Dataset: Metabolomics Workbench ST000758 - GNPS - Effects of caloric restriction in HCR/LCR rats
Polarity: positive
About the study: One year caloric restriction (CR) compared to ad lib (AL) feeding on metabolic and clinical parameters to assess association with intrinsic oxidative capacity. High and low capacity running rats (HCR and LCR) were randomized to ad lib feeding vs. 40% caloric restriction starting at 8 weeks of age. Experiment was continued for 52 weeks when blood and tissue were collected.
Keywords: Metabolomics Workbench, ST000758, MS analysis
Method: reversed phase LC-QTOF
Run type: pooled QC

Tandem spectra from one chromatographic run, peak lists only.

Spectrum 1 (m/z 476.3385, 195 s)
mass/charge,Abundance
137.0952,28
177.1265,15
193.1613,6
219.1368,8
385.2357,8
413.2977,11
413.3130,10
423.2878,19
441.2985,100
459.3120,11
476.3329,26

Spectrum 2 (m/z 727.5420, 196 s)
mass/charge,Abundance
309.2108,11
323.2248,11
327.2203,4
341.2354,5
383.2435,7
443.2654,24
607.4926,13
667.5158,100
685.5183,5
727.5405,8

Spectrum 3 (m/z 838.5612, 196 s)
mass/charge,Abundance
184.0738,17
667.5101,2
712.4473,2
802.5352,47
820.5475,54
838.5562,100

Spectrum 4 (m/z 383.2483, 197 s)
mass/charge,Abundance
81.0722,5
323.2261,100
341.2354,44
383.2510,19

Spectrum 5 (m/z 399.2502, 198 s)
mass/charge,Abundance
57.0701,2
101.0980,2
150.0244,2
177.1081,3
199.0710,18
256.9653,9
274.9752,5
299.1617,23
338.9647,16
338.9838,4
356.9781,2
381.3134,3
382.2979,3
399.2463,100

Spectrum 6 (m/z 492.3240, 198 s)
mass/charge,Abundance
102.1282,11
167.9922,4
251.0359,5
251.0515,13
307.1107,32
325.2141,10
354.9930,5
363.1710,100
419.2349,73
475.1660,8
475.1906,16
475.2965,85
475.3278,8
492.3254,46

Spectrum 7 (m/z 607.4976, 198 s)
mass/charge,Abundance
323.2267,100
341.2356,16
409.1929,8
427.2047,16
443.1871,12
503.2058,4
547.2455,45

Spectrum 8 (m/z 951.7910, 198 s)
mass/charge,Abundance
309.2151,4
327.2197,4
607.4962,26
661.4590,4
667.5200,100
667.5658,6
891.7874,5
951.7943,48

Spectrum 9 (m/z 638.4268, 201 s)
mass/charge,Abundance
59.0628,18
184.0733,2
396.9990,2
457.2334,2
578.1697,1
578.2698,7
582.2322,3
582.2612,4
596.2649,1
621.3190,7
638.4228,100

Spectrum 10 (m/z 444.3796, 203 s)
mass/charge,Abundance
59.0631,31
175.9193,12
217.9741,5
235.9823,15
277.9949,4
309.2114,6
310.2159,13
312.3476,4
324.2297,19
341.2348,4
341.9665,13
342.2380,19
427.3071,7
444.3848,100

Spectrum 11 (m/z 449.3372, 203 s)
mass/charge,Abundance
59.0632,88
308.9261,4
326.9415,5
431.3544,5
449.3355,100

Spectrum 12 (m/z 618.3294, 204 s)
mass/charge,Abundance
88.1132,18
119.0838,3
133.0880,2
197.1540,3
228.1909,9
228.2677,4
347.9128,1
618.3315,100

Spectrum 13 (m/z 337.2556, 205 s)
mass/charge,Abundance
59.0632,2
59.0725,3
98.9757,7
137.1100,3
149.0223,6
157.0230,3
172.9445,11
209.1334,2
214.9559,22
216.9492,7
217.0381,2
276.9865,17
279.0914,21
337.2533,100

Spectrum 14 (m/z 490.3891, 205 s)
mass/charge,Abundance
83.0852,8
100.1115,100
100.1196,16
313.2793,58
455.3394,50
455.3559,30
455.3906,20
473.1418,30

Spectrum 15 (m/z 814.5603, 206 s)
mass/charge,Abundance
184.0729,29
646.4053,16
778.5364,77
796.5468,100
814.5552,78

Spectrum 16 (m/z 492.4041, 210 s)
mass/charge,Abundance
60.0857,4
102.1290,100
251.0457,17
251.0595,5
307.1081,20
331.0026,5
363.1708,33
419.2357,32
419.2737,4
432.2780,6
475.2959,52
492.4052,48

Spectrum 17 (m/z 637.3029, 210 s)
mass/charge,Abundance
337.0151,4
353.1883,16
525.1782,19
581.2554,23
637.3038,100

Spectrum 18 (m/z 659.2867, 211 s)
mass/charge,Abundance
659.2826,100
659.3093,21
659.3290,4
659.4876,3
659.5148,11

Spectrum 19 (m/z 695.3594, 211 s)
mass/charge,Abundance
59.0607,5
59.0680,3
532.0623,10
580.5148,11
580.5352,11
580.5743,32
695.3645,100

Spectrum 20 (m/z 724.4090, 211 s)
mass/charge,Abundance
88.1127,100

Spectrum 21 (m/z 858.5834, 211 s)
mass/charge,Abundance
184.0718,11
543.7562,1
740.4963,3
822.5894,6
840.5742,24
840.6135,1
840.6464,1
858.5812,100

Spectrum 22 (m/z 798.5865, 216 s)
mass/charge,Abundance
149.0233,17
167.0337,6
184.0728,5
261.1487,3
279.1591,8
391.2827,100
408.3112,3
780.5520,24

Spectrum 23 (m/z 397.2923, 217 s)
mass/charge,Abundance
71.0852,2
88.1141,4
149.0241,11
150.0277,8
155.0344,11
173.0421,18
216.9514,7
234.9583,2
256.9636,7
285.1697,18
303.1837,5
337.2445,6
380.2154,11
397.2942,100

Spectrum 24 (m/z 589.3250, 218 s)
mass/charge,Abundance
59.0624,25
378.9994,4
384.3305,6
407.0078,4
413.2759,3
467.1651,4
527.0887,1
528.8497,4
529.2311,3
589.3271,100

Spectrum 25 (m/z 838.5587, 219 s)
mass/charge,Abundance
184.0726,19
802.5424,24
820.5456,31
820.5824,5
835.8740,1
838.5596,100

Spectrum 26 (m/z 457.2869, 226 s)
mass/charge,Abundance
155.0308,9
173.0444,19
285.1664,9
323.2235,24
337.2424,4
341.2336,5
341.2541,3
397.2915,100
401.2234,6
415.3025,25
457.2888,30

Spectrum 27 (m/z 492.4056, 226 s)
mass/charge,Abundance
60.0819,3
102.1282,100
251.0464,7
307.1081,12
325.2127,3
363.1742,34
419.2302,21
475.2950,42
492.4030,39

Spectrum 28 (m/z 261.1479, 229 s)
mass/charge,Abundance
98.9757,100
99.9797,23
116.9851,7
140.0024,20
141.0056,16
141.0393,10
158.9952,30
159.0322,16
159.9994,23
160.0373,12
178.0460,6
201.0242,11
201.0599,10
201.0955,6

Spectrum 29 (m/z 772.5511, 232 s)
mass/charge,Abundance
184.0735,28
754.5367,100
772.5524,71

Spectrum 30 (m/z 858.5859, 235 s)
mass/charge,Abundance
184.0731,10
740.5023,1
804.5521,1
814.5305,1
822.5624,5
840.5728,22
858.5815,100

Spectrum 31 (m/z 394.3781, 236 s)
mass/charge,Abundance
59.0637,100
89.0609,21
133.0862,11
149.0227,85
150.0262,79
151.0281,79
152.0332,32
170.0402,10
195.1232,61
264.1603,7
289.9873,13
377.3076,13
377.3249,53
394.3784,58

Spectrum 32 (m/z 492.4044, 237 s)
mass/charge,Abundance
102.1284,100
251.0447,6
307.1078,10
363.1718,26
419.2342,18
475.2968,31
492.4030,41

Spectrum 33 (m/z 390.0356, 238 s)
mass/charge,Abundance
95.0834,11
129.0548,13
181.0212,11
245.2193,15
255.0403,18
263.2322,31
349.0551,24
355.0660,43
355.2492,38
355.2835,21
355.2948,30
373.1038,9
373.2318,19
373.3097,100

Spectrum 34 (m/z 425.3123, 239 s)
mass/charge,Abundance
167.0685,32
172.9785,100
214.9895,58
216.9740,41
239.1511,30
245.1546,35
259.0176,40
260.9578,33
285.1853,64
338.0863,39
341.2475,53
365.0117,38
369.2431,63
408.3375,30

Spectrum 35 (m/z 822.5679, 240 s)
mass/charge,Abundance
184.0728,23
804.5517,100
822.5609,87

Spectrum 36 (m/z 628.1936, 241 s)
mass/charge,Abundance
223.0640,24
266.9992,12
281.0511,16
285.0114,4
297.0826,7
341.0203,15
355.0707,79
359.0275,4
371.1020,100
429.0906,15
445.1200,24
593.1546,7
611.1737,6
628.1934,64

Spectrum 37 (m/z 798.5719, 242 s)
mass/charge,Abundance
149.0235,11
167.0345,4
184.0735,21
279.1599,5
391.2851,56
780.5523,100
798.5656,66

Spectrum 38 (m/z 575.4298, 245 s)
mass/charge,Abundance
147.1175,4
161.1264,3
207.0834,4
348.8923,3
368.3331,6
369.3516,100
369.4025,4
409.1652,3
413.2656,6
557.3511,5

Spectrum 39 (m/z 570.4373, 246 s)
mass/charge,Abundance
89.0607,2
133.0643,4
133.0860,3
177.0913,42
371.2126,15
371.2339,5
383.3334,5
444.9967,2
459.0212,2
490.7792,2
510.2390,8
552.3417,2
553.4313,4
570.4431,100

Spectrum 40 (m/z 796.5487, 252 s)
mass/charge,Abundance
184.0735,25
778.5339,94
796.5444,100

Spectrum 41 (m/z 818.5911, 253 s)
mass/charge,Abundance
184.0730,13
635.4525,1
759.4487,1
782.5707,1
800.5756,20
818.5877,100

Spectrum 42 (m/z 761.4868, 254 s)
mass/charge,Abundance
179.1061,5
219.1745,80
688.3958,4
744.4560,11
761.4835,100

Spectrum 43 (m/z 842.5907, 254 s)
mass/charge,Abundance
184.0735,21
674.4390,12
806.5657,75
824.5784,100
842.5828,98

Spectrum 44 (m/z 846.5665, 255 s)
mass/charge,Abundance
184.0734,21
810.5910,3
828.5560,67
846.5674,100

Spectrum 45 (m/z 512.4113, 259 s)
mass/charge,Abundance
88.1138,20
133.0864,5
177.1185,3
245.1501,10
285.1841,8
313.1820,6
327.2020,18
341.2463,11
351.2543,9
369.2410,24
411.2812,4
425.3032,42
495.3854,4
512.4105,100

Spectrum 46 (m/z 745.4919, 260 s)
mass/charge,Abundance
219.1734,96
616.3244,4
728.4654,11
745.4858,100

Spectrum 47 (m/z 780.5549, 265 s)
mass/charge,Abundance
184.0729,5
383.3304,1
579.4974,1
597.5045,13
721.4952,13
762.5500,1
778.0808,1
780.5660,100

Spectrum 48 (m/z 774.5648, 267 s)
mass/charge,Abundance
184.0730,24
756.5518,100
774.5620,53

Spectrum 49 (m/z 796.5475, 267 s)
mass/charge,Abundance
184.0723,5
613.4788,11
737.4696,15
778.5362,20
793.9932,1
796.5433,100

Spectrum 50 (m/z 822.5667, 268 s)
mass/charge,Abundance
184.0729,23
804.5494,100
822.5605,96

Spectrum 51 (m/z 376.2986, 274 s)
mass/charge,Abundance
256.9676,100
295.2242,13
315.9870,19
316.0058,13
341.2995,34
359.3197,21
359.3335,14
374.2684,7

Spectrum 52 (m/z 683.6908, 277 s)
mass/charge,Abundance
344.3486,63
345.3531,100
346.3558,47
623.3228,3
643.2735,6
666.3489,5
683.6902,73

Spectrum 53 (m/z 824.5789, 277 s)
mass/charge,Abundance
184.0730,21
806.5687,100
824.5782,70

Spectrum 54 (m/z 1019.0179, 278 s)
mass/charge,Abundance
343.3492,5
344.3501,100
681.6816,80
1019.0215,16

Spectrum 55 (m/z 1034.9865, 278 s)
mass/charge,Abundance
360.3240,100
697.6576,46

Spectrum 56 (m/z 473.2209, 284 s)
mass/charge,Abundance
147.0192,6
147.1147,4
229.0044,3
249.0660,7
305.0309,5
361.0976,15
361.1970,10
417.1576,100
473.2187,51

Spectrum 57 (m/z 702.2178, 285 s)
mass/charge,Abundance
223.0669,8
266.9971,8
281.0529,11
297.0804,6
341.0185,14
355.0692,44
371.0967,35
429.0887,28
445.1181,26
643.2902,39
644.2940,100
685.1918,5
685.2222,6
702.2147,64

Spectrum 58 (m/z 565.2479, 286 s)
mass/charge,Abundance
223.0520,14
271.2048,4
279.1131,10
335.1758,5
397.0618,4
453.1218,18
509.1834,73
565.2458,100

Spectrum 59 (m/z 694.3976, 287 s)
mass/charge,Abundance
74.0972,10
579.5305,41
621.3146,5
627.3132,6
645.3149,3
694.3974,100

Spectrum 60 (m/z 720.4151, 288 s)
mass/charge,Abundance
100.1122,9
184.0705,1
621.3151,10
660.2524,2
660.3848,1
678.2523,1
720.4128,100

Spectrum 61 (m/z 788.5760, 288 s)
mass/charge,Abundance
184.0728,22
621.3051,13
638.3376,8
719.2907,5
737.2897,3
770.5669,100
771.4045,4
788.5772,68

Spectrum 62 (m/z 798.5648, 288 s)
mass/charge,Abundance
184.0733,24
780.5493,100
798.5620,62

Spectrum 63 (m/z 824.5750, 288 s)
mass/charge,Abundance
184.0726,24
704.3041,3
806.5676,100
824.5787,84

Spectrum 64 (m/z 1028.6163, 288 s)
mass/charge,Abundance
509.1866,6
565.2424,8
621.3091,100
638.3356,35
1028.6133,10

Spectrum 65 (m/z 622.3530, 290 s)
mass/charge,Abundance
223.0517,17
224.0547,9
271.2056,8
272.2088,10
279.1144,13
280.1176,11
335.1760,12
336.1799,15
453.1224,15
454.1256,26
509.1843,34
510.1878,100
565.2473,11
566.2501,76

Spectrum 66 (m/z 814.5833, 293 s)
mass/charge,Abundance
184.0738,24
185.0757,4
194.1201,3
621.3213,7
796.5746,85
814.5929,100

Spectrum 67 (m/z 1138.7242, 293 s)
mass/charge,Abundance
509.1868,6
565.2510,7
621.3085,100
638.3372,61
1076.5151,5
1138.7153,25

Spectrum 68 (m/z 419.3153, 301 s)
mass/charge,Abundance
57.0716,9
71.0862,32
85.1063,22
127.1525,13
149.0247,92
167.0320,20
253.0037,5
275.0139,5
275.1693,22
293.1725,4
341.1761,13
363.1727,6
419.3114,100

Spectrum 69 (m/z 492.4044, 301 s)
mass/charge,Abundance
60.0855,3
102.1284,100
251.0459,12
307.1172,8
363.1732,24
419.2339,19
475.2946,31
492.4012,38

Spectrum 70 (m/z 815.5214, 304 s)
mass/charge,Abundance
184.0737,6
219.1744,100
362.1711,7
413.2644,20
580.3403,17
630.3123,3
658.3897,5
686.3820,6
797.5828,26
798.5025,50

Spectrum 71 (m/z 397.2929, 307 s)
mass/charge,Abundance
71.0860,2
88.1142,4
131.0785,6
149.0256,18
150.0278,7
155.0312,17
173.0415,25
216.9406,8
234.9034,6
256.9614,4
285.1740,39
379.3046,3
380.2178,5
397.2968,100

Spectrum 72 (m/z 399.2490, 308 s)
mass/charge,Abundance
125.1372,3
150.0393,4
173.0420,3
173.0979,7
175.0427,2
199.0751,18
256.9614,5
296.9613,3
299.1581,20
299.1794,7
313.0280,3
338.9736,24
382.3660,3
399.2480,100

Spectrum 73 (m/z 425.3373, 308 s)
mass/charge,Abundance
57.0738,8
88.1215,5
172.9793,9
190.9929,8
217.0231,10
239.1474,4
257.1089,9
257.1234,5
277.0166,5
304.9023,4
313.1813,29
321.0190,4
369.2462,45
425.3364,100

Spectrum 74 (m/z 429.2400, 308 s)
mass/charge,Abundance
165.0937,3
308.9785,7
369.1922,3
383.3298,8
412.2539,8
429.2428,100

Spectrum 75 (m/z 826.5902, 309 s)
mass/charge,Abundance
184.0748,16
767.5125,4
808.5846,100
826.5894,67

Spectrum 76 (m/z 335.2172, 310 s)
mass/charge,Abundance
98.9732,5
149.0147,2
149.0262,13
205.0807,5
214.9570,10
256.9650,16
274.9765,6
275.0186,6
335.2188,100

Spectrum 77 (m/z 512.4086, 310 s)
mass/charge,Abundance
85.0361,25
88.1136,89
89.0606,7
122.0828,8
133.0913,8
327.1968,100
432.2724,29
495.4008,23

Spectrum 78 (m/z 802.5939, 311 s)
mass/charge,Abundance
184.0735,18
784.5847,100
802.5961,60

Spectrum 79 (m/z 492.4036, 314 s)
mass/charge,Abundance
60.0869,5
88.1134,4
100.1135,7
102.1289,100
251.0463,12
251.0619,3
307.1110,20
363.1740,36
419.2287,25
475.2937,44
492.4030,74

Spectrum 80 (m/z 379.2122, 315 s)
mass/charge,Abundance
149.0243,30
172.9453,11
196.9456,11
214.9546,100
232.9634,17
256.9641,31
258.9494,14
258.9677,9
274.9726,14
275.0125,12
276.9651,11
319.0027,14
319.1497,8
379.2108,11

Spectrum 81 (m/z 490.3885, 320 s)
mass/charge,Abundance
83.0836,7
100.1132,73
317.1125,5
371.2476,24
490.3870,100

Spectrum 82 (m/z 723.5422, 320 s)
mass/charge,Abundance
540.4783,16
664.4662,18
723.5348,100

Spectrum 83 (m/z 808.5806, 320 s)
mass/charge,Abundance
184.0735,12
369.3546,1
625.5260,1
723.5438,1
749.5092,1
790.5690,17
806.0168,1
808.5824,100

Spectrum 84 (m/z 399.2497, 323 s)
mass/charge,Abundance
59.0634,4
129.0495,3
133.0840,3
149.0248,5
173.0400,8
199.0740,19
256.9586,15
274.9624,6
299.1620,27
338.9689,41
340.3504,25
356.9888,7
381.3148,23
399.2491,100

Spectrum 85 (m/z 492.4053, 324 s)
mass/charge,Abundance
102.1284,100
251.0436,9
307.1070,16
325.2137,6
363.1676,34
419.2357,26
475.2979,47
492.4042,47

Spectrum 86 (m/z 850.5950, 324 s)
mass/charge,Abundance
184.0730,17
832.5818,84
850.5914,100

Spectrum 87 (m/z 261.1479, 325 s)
mass/charge,Abundance
98.9772,100
99.9810,50
116.9847,14
140.0045,52
141.0093,12
141.0398,35
158.9913,40
159.0343,42
159.9995,21
160.0316,13
201.0333,40
201.1022,19
203.1388,9
226.1338,10

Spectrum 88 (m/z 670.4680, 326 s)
mass/charge,Abundance
119.0864,23
519.3622,3
533.3830,4
653.4391,100
670.4678,54

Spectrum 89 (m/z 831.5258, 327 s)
mass/charge,Abundance
184.0728,7
185.0727,5
219.1733,18
401.1955,9
548.2759,11
568.3423,8
786.4709,17
786.5002,16
786.5355,25
813.5869,6
813.6113,38
814.5461,10
831.5374,100

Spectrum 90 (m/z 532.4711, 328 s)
mass/charge,Abundance
102.1295,63
143.0163,13
329.2117,6
367.3328,6
371.2451,8
413.2818,14
415.3386,6
431.3435,28
433.3633,15
435.3546,2
435.3841,7
515.4146,7
532.4690,100

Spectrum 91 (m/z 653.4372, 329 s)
mass/charge,Abundance
119.0856,16
367.3416,1
370.3476,3
591.0774,2
592.9472,1
653.4344,100
